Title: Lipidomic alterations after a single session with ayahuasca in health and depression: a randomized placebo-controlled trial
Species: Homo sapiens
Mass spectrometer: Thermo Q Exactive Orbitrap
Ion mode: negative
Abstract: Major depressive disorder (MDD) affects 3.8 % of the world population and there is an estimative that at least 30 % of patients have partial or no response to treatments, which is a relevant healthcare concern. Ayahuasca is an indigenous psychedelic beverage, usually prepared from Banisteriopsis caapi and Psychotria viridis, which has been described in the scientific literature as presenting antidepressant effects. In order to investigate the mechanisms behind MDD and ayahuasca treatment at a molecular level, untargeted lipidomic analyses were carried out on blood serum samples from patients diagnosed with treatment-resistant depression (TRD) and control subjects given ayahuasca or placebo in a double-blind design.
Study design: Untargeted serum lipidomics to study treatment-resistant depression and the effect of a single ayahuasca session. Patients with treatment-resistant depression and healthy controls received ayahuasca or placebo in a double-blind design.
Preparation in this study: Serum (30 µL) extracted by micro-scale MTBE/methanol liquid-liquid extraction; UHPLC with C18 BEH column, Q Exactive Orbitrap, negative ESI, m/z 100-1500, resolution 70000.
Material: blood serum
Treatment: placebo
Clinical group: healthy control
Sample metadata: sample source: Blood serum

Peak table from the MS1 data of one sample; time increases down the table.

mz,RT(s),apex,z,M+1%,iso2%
415.233,632,2.0e5,-,-,-
537.678,632,1.8e5,-,-,-
550.840,633,4.4e5,-,-,-
485.308,633,3.9e5,-,-,-
407.283,633,3.4e5,-,-,-
402.998,633,3.3e5,-,-,-
224.023,633,3.0e5,-,-,-
216.004,633,3.0e5,-,-,-
300.912,633,2.7e5,-,-,-
490.819,633,2.7e5,-,-,-
187.098,633,2.5e5,-,-,-
512.838,633,1.8e5,-,-,-
868.607,633,4.6e5,-,-,-
750.304,633,3.7e5,-,-,-
396.876,633,3.6e5,-,-,-
445.257,633,3.5e5,-,-,-
686.569,633,3.0e5,-,-,-
276.959,633,2.8e5,-,-,-
522.239,633,2.8e5,-,-,-
675.347,633,2.7e5,-,-,-
280.979,633,2.6e5,-,-,-
301.166,633,2.4e5,-,-,-
327.254,633,2.4e5,-,-,-
594.860,633,2.1e5,-,-,-
657.317,633,2.0e5,-,-,-
621.474,634,4.4e5,-,-,-
354.926,634,2.8e5,-,-,-
544.231,634,2.6e5,-,-,-
306.027,634,2.4e5,-,-,-
707.657,635,4.1e5,-,-,-
396.983,635,3.9e5,-,-,-
469.311,635,3.8e5,-,-,-
397.931,635,3.7e5,-,-,-
689.558,635,3.4e5,-,-,-
301.011,635,3.3e5,-,-,-
334.939,635,3.0e5,-,-,-
224.993,635,2.6e5,-,-,-
447.333,635,2.6e5,-,-,-
150.002,635,2.1e5,-,-,-
449.099,635,2.1e5,-,-,-
203.991,636,3.2e5,-,-,-
217.088,636,2.7e5,-,-,-
178.124,636,2.7e5,-,-,-
717.338,636,2.2e5,-,-,-
112.982,636,2.1e5,-,-,-
151.040,636,2.0e5,-,-,-
377.967,636,1.9e5,-,-,-
291.008,636,4.4e5,-,-,-
336.952,636,4.2e5,-,-,-
561.327,636,3.0e5,-,-,-
268.902,636,2.8e5,-,-,-
287.912,636,2.7e5,-,-,-
403.197,636,2.6e5,-,-,-
661.526,636,2.6e5,-,-,-
204.000,636,2.2e5,-,-,-
259.119,636,1.9e5,-,-,-
711.304,638,3.9e5,-,-,-
373.011,638,3.3e5,-,-,-
452.456,638,3.3e5,-,-,-
415.888,638,2.4e5,-,-,-
185.118,638,2.1e5,-,-,-
343.176,638,2.1e5,-,-,-
594.859,638,1.9e5,-,-,-
315.927,638,4.4e5,-,-,-
478.934,638,4.2e5,-,-,-
459.328,638,3.7e5,-,-,-
203.983,638,3.5e5,-,-,-
545.458,638,3.3e5,-,-,-
328.885,638,3.0e5,-,-,-
438.967,638,2.7e5,-,-,-
228.045,638,2.6e5,-,-,-
323.221,638,2.5e5,-,-,-
551.363,639,4.6e5,-,-,-
353.929,639,3.2e5,-,-,-
572.823,639,3.0e5,-,-,-
437.276,639,2.6e5,-,-,-
668.603,640,4.5e5,-,-,-
549.525,640,3.7e5,-,-,-
531.284,640,3.4e5,-,-,-
507.478,640,3.4e5,-,-,-
466.471,640,3.3e5,-,-,-
751.306,640,2.8e5,-,-,-
217.017,640,2.5e5,-,-,-
743.336,640,4.4e5,-,-,-
621.208,640,3.8e5,-,-,-
616.271,640,3.1e5,-,-,-
592.922,640,3.0e5,-,-,-
869.610,640,2.6e5,-,-,-
178.943,640,2.2e5,-,-,-
141.024,640,2.0e5,-,-,-
445.258,641,4.2e5,-,-,-
297.008,641,3.9e5,-,-,-
572.877,641,3.6e5,-,-,-
334.993,641,3.5e5,-,-,-
608.454,641,3.2e5,-,-,-
216.918,641,2.6e5,-,-,-
209.934,641,2.2e5,-,-,-
196.994,642,4.4e5,-,-,-
769.367,642,4.1e5,-,-,-
670.574,642,3.7e5,-,-,-
378.985,642,3.1e5,-,-,-
612.367,642,3.1e5,-,-,-
358.962,642,2.6e5,-,-,-
484.312,642,2.5e5,-,-,-
252.979,642,2.5e5,-,-,-
140.972,642,2.4e5,-,-,-
477.986,642,2.4e5,-,-,-
359.208,642,2.3e5,-,-,-
239.129,642,1.7e5,-,-,-
639.265,643,3.1e5,-,-,-
556.857,643,3.0e5,-,-,-
283.192,643,2.9e5,-,-,-
726.286,643,2.6e5,-,-,-
437.026,643,2.5e5,-,-,-
354.926,643,2.4e5,-,-,-
552.365,643,2.2e5,-,-,-
724.288,643,4.7e5,-,-,-
428.915,643,3.9e5,-,-,-
839.326,643,3.2e5,-,-,-
271.228,643,3.0e5,-,-,-
801.302,643,2.1e5,-,-,-
464.016,645,4.1e5,-,-,-
567.378,645,4.0e5,-,-,-
706.679,645,3.7e5,-,-,-
372.886,645,3.1e5,-,-,-
369.301,645,3.0e5,-,-,-
224.023,645,3.0e5,-,-,-
257.103,645,2.8e5,-,-,-
217.090,645,2.6e5,-,-,-
135.045,645,2.3e5,-,-,-
298.247,645,1.7e5,-,-,-
275.026,645,2.4e5,-,-,-
651.521,645,2.3e5,-,-,-
275.150,645,2.2e5,-,-,-
301.166,645,2.1e5,-,-,-
522.239,645,2.1e5,-,-,-
873.303,646,4.6e5,1,80,86
318.037,646,3.1e5,-,-,-
487.290,646,2.9e5,-,-,-
478.986,646,2.9e5,-,-,-
677.536,646,2.8e5,-,-,-
534.821,646,2.6e5,-,-,-
116.929,646,2.5e5,-,-,-
254.907,646,2.5e5,-,-,-
689.309,646,2.4e5,-,-,-
309.205,646,2.3e5,-,-,-
224.993,646,2.2e5,-,-,-
314.981,646,2.1e5,-,-,-
412.950,647,4.5e5,-,-,-
749.702,647,3.4e5,-,-,-
456.935,647,3.2e5,-,-,-
141.022,648,4.5e5,-,-,-
328.959,648,3.9e5,-,-,-
300.081,648,2.9e5,-,-,-
480.325,648,2.5e5,-,-,-
347.171,648,2.5e5,-,-,-
371.208,648,2.3e5,-,-,-
301.078,648,2.2e5,-,-,-
632.844,648,2.2e5,-,-,-
192.139,648,2.1e5,-,-,-
819.595,648,3.3e5,-,-,-
759.349,648,2.3e5,-,-,-
289.130,648,2.1e5,-,-,-
531.284,649,3.6e5,-,-,-
257.052,649,2.8e5,-,-,-
433.208,649,2.7e5,-,-,-
561.287,649,2.6e5,-,-,-
563.277,649,2.3e5,-,-,-
309.174,649,2.3e5,-,-,-
101.061,649,2.2e5,-,-,-
248.080,649,2.1e5,-,-,-
338.914,649,1.8e5,-,-,-
621.001,650,2.9e5,-,-,-
405.268,650,2.2e5,-,-,-
301.130,650,1.9e5,-,-,-
121.944,650,4.6e5,-,-,-
445.258,650,3.6e5,-,-,-
494.503,650,3.0e5,-,-,-
585.332,650,2.3e5,-,-,-
174.993,650,1.8e5,-,-,-
440.949,651,2.5e5,-,-,-
200.174,651,2.1e5,-,-,-
186.114,651,1.9e5,-,-,-
738.509,652,4.2e5,-,-,-
198.976,652,2.8e5,-,-,-
509.360,652,4.1e5,-,-,-
653.536,652,4.1e5,-,-,-
623.574,652,4.1e5,-,-,-
202.997,652,2.8e5,-,-,-
389.290,652,1.8e5,-,-,-
469.029,653,4.0e5,-,-,-
141.062,653,2.4e5,-,-,-
411.348,653,2.2e5,-,-,-
256.946,653,2.0e5,-,-,-
747.724,654,3.9e5,-,-,-
276.959,654,3.6e5,-,-,-
605.463,654,3.5e5,-,-,-
347.171,654,2.6e5,-,-,-
203.030,654,2.3e5,-,-,-
225.113,654,2.0e5,-,-,-
489.270,655,3.2e5,-,-,-
760.406,655,2.8e5,-,-,-
791.750,655,2.5e5,-,-,-
655.508,655,2.4e5,-,-,-
173.004,655,2.2e5,-,-,-
405.213,655,2.2e5,-,-,-
104.303,655,1.7e5,-,-,-
745.708,656,3.0e5,-,-,-
312.973,656,2.5e5,-,-,-
234.976,656,1.9e5,-,-,-
290.883,656,1.9e5,-,-,-
529.463,657,4.0e5,-,-,-
748.726,657,2.3e5,-,-,-
151.040,657,2.1e5,-,-,-
487.291,657,3.1e5,-,-,-
183.103,657,3.1e5,-,-,-
226.145,657,2.4e5,-,-,-
318.037,657,2.3e5,-,-,-
217.088,657,2.3e5,-,-,-
197.044,657,1.8e5,-,-,-
611.386,658,2.6e5,-,-,-
287.114,658,2.2e5,-,-,-
317.018,658,2.1e5,-,-,-
845.797,658,2.0e5,-,-,-
423.261,658,2.0e5,-,-,-
510.918,658,1.7e5,-,-,-
521.531,659,2.6e5,-,-,-
300.081,660,2.9e5,-,-,-
787.754,660,2.7e5,-,-,-
216.919,660,2.6e5,-,-,-
358.962,660,2.5e5,-,-,-
417.250,660,1.9e5,-,-,-
925.811,660,3.8e5,1,89,-
459.328,660,3.7e5,-,-,-
759.403,660,3.2e5,-,-,-
952.829,660,3.1e5,-,-,-
475.255,660,2.8e5,-,-,-
345.192,661,2.5e5,-,-,-
689.558,661,2.5e5,-,-,-
684.598,662,4.0e5,-,-,-
125.043,662,3.2e5,-,-,-
211.134,662,3.1e5,-,-,-
248.080,662,2.9e5,-,-,-
833.797,662,2.7e5,-,-,-
461.239,662,2.6e5,-,-,-
689.682,662,2.4e5,-,-,-
661.526,662,2.4e5,-,-,-
227.129,662,2.4e5,-,-,-
415.197,662,2.3e5,-,-,-
266.152,662,2.1e5,-,-,-
168.914,662,2.7e5,-,-,-
141.011,663,4.1e5,-,-,-
789.770,663,3.6e5,-,-,-
375.239,663,2.8e5,-,-,-
341.233,663,2.3e5,-,-,-
409.164,663,2.2e5,-,-,-
199.134,663,2.2e5,-,-,-
718.717,664,4.6e5,1,50,-
877.531,664,4.1e5,-,-,-
746.513,664,3.3e5,-,-,-
323.221,664,3.2e5,-,-,-
287.150,665,3.1e5,-,-,-
328.885,665,2.4e5,-,-,-
714.508,665,2.4e5,-,-,-
401.182,665,2.2e5,-,-,-
627.019,665,2.0e5,-,-,-
853.537,665,3.7e5,-,-,-
306.027,665,3.6e5,-,-,-
403.270,666,3.3e5,-,-,-
325.239,666,2.4e5,-,-,-
270.252,666,2.2e5,-,-,-
453.395,666,2.2e5,-,-,-
399.239,666,2.0e5,-,-,-
881.621,667,4.0e5,-,-,-
750.556,667,3.6e5,-,-,-
417.322,667,3.0e5,-,-,-
689.558,667,2.6e5,-,-,-
194.989,667,2.3e5,-,-,-
433.244,667,2.2e5,-,-,-
731.728,667,2.1e5,-,-,-
919.568,667,3.5e5,-,-,-
257.052,667,3.3e5,-,-,-
889.512,667,3.2e5,-,-,-
447.271,667,2.5e5,-,-,-
387.166,667,2.3e5,-,-,-
198.976,668,2.5e5,-,-,-
915.560,669,3.7e5,-,-,-
1066.549,670,2.0e5,-,-,-
1007.584,670,3.6e5,-,-,-
853.538,670,3.0e5,-,-,-
284.030,670,2.8e5,-,-,-
151.040,670,2.6e5,-,-,-
365.138,670,2.4e5,-,-,-
141.062,670,2.3e5,-,-,-
868.608,671,4.1e5,-,-,-
248.080,671,3.1e5,-,-,-
831.817,671,2.7e5,-,-,-
469.158,671,2.0e5,-,-,-
217.014,672,4.6e5,-,-,-
519.150,672,1.9e5,-,-,-
800.556,672,4.3e5,-,-,-
988.570,672,3.7e5,-,-,-
183.103,672,3.6e5,-,-,-
429.249,672,3.5e5,-,-,-
1057.580,672,2.6e5,-,-,-
687.573,672,2.3e5,-,-,-
633.619,672,2.3e5,-,-,-
261.134,672,2.0e5,-,-,-
747.582,673,4.4e5,-,-,-
1003.607,673,4.0e5,1,79,-
660.553,673,3.4e5,-,-,-
882.624,673,2.7e5,-,-,-
489.191,673,2.3e5,-,-,-
172.142,674,3.3e5,-,-,-
926.579,674,3.3e5,-,-,-
217.088,674,2.5e5,-,-,-
213.113,674,2.3e5,-,-,-
1006.582,675,3.6e5,-,-,-
850.633,675,3.6e5,-,-,-
1075.592,675,3.5e5,-,-,-
898.611,675,3.1e5,-,-,-
102.850,675,1.9e5,-,-,-
405.213,675,3.5e5,-,-,-
213.015,675,3.1e5,-,-,-
748.584,675,2.6e5,-,-,-
391.198,675,2.2e5,-,-,-
419.228,676,2.8e5,-,-,-
977.921,676,2.8e5,-,-,-
874.588,676,2.6e5,-,-,-
1008.635,676,2.3e5,-,-,-
451.210,676,1.8e5,-,-,-
358.962,677,3.5e5,-,-,-
669.296,677,2.3e5,-,-,-
351.221,677,4.6e5,-,-,-
897.639,677,3.8e5,-,-,-
835.615,677,3.4e5,-,-,-
523.256,677,2.6e5,-,-,-
971.833,677,2.2e5,-,-,-
447.272,677,2.0e5,-,-,-
801.552,678,4.2e5,-,-,-
873.587,678,3.3e5,-,-,-
401.181,678,2.6e5,-,-,-
285.271,679,2.7e5,-,-,-
1113.569,679,2.7e5,1,102,-
188.035,679,2.5e5,-,-,-
1112.570,679,2.3e5,-,-,-
479.483,680,4.2e5,-,-,-
748.529,680,2.8e5,-,-,-
619.299,680,2.2e5,-,-,-
832.586,680,2.0e5,-,-,-
369.128,680,2.7e5,-,-,-
125.097,680,2.6e5,-,-,-
362.982,681,3.9e5,-,-,-
198.976,681,3.3e5,-,-,-
928.642,681,2.6e5,-,-,-
621.001,682,3.3e5,-,-,-
135.045,682,2.4e5,-,-,-
285.171,682,2.1e5,-,-,-
125.043,682,3.5e5,-,-,-
301.078,682,3.3e5,-,-,-
859.617,682,2.9e5,-,-,-
377.967,682,2.7e5,-,-,-
464.016,682,2.7e5,-,-,-
341.223,682,2.5e5,-,-,-
749.531,682,2.0e5,-,-,-
337.205,683,3.0e5,-,-,-
416.976,683,3.0e5,-,-,-
419.240,683,2.6e5,-,-,-
231.087,683,2.4e5,-,-,-
492.962,683,2.4e5,-,-,-
409.405,683,2.3e5,-,-,-
203.983,683,2.2e5,-,-,-
495.225,683,1.6e5,-,-,-
470.280,684,3.6e5,-,-,-
473.279,684,3.1e5,-,-,-
143.035,684,3.0e5,-,-,-
451.211,684,2.9e5,-,-,-
396.146,684,2.9e5,-,-,-
401.255,684,2.7e5,-,-,-
194.989,684,2.6e5,-,-,-
273.098,684,2.5e5,-,-,-
519.149,684,2.4e5,-,-,-
200.174,684,2.4e5,-,-,-
353.216,684,2.2e5,-,-,-
443.229,684,2.1e5,-,-,-
397.332,684,1.9e5,-,-,-
227.053,684,1.9e5,-,-,-
521.530,685,3.7e5,-,-,-
338.240,685,3.3e5,-,-,-
469.158,685,2.7e5,-,-,-
447.271,685,2.6e5,-,-,-
377.182,685,1.7e5,-,-,-
150.002,685,2.3e5,-,-,-
144.111,685,2.3e5,-,-,-
886.904,685,2.2e5,-,-,-
297.008,686,2.4e5,-,-,-
327.218,686,2.4e5,-,-,-
297.135,686,2.3e5,-,-,-
217.013,687,4.1e5,-,-,-
700.618,687,2.9e5,-,-,-
